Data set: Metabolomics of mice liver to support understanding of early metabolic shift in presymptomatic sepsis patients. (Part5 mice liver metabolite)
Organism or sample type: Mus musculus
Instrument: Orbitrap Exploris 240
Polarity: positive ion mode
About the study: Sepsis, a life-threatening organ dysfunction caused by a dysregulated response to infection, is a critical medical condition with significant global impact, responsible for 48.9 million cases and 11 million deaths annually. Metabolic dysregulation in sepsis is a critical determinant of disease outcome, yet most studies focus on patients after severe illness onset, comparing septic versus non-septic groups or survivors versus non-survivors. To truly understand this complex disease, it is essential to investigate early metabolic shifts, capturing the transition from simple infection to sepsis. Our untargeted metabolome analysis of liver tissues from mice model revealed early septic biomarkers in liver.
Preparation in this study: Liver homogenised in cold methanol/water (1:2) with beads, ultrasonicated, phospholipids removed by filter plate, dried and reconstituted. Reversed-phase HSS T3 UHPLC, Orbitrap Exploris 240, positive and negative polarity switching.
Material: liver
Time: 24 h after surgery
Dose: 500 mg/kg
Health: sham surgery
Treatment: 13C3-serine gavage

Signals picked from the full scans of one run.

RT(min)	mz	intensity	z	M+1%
5.96	554.330	4.6e5	2	66
5.96	250.093	4.0e5	-	-
5.96	580.692	3.8e5	3	76
5.96	425.251	3.7e5	-	-
5.96	344.228	3.2e5	-	-
5.96	688.868	2.3e5	2	55
5.96	483.158	1.7e5	-	-
5.96	698.708	1.6e5	-	-
5.97	345.213	4.9e5	-	-
5.97	485.933	4.1e5	-	-
5.97	831.421	3.6e5	1	41
5.97	444.292	2.7e5	-	-
5.97	495.605	2.7e5	-	-
5.97	571.681	2.6e5	-	-
5.97	473.572	2.6e5	3	82
5.97	572.312	2.4e5	3	119
5.97	471.256	2.2e5	-	-
5.97	165.112	1.6e5	-	-
5.98	501.303	8.1e5	1	23
5.98	542.042	5.2e5	-	-
5.98	401.287	5.1e5	-	-
5.98	523.284	4.8e5	1	37
5.98	722.053	4.7e5	3	125
5.98	541.791	4.7e5	2	97
5.98	283.126	4.2e5	-	-
5.98	446.224	2.5e5	-	-
5.98	485.599	2.3e5	-	-
5.98	332.218	2.3e5	-	-
5.98	714.129	2.1e5	-	-
5.98	488.756	2.0e5	-	-
5.98	197.128	1.8e5	-	-
5.98	709.855	1.8e5	2	86
5.98	183.149	1.7e5	-	-
6.00	362.538	1.3e6	3	48
6.00	416.756	1.2e6	2	48
6.00	254.094	9.2e5	-	-
6.00	343.531	9.2e5	3	55
6.00	462.238	8.6e5	-	-
6.00	603.829	7.9e5	2	70
6.00	381.225	6.4e5	-	-
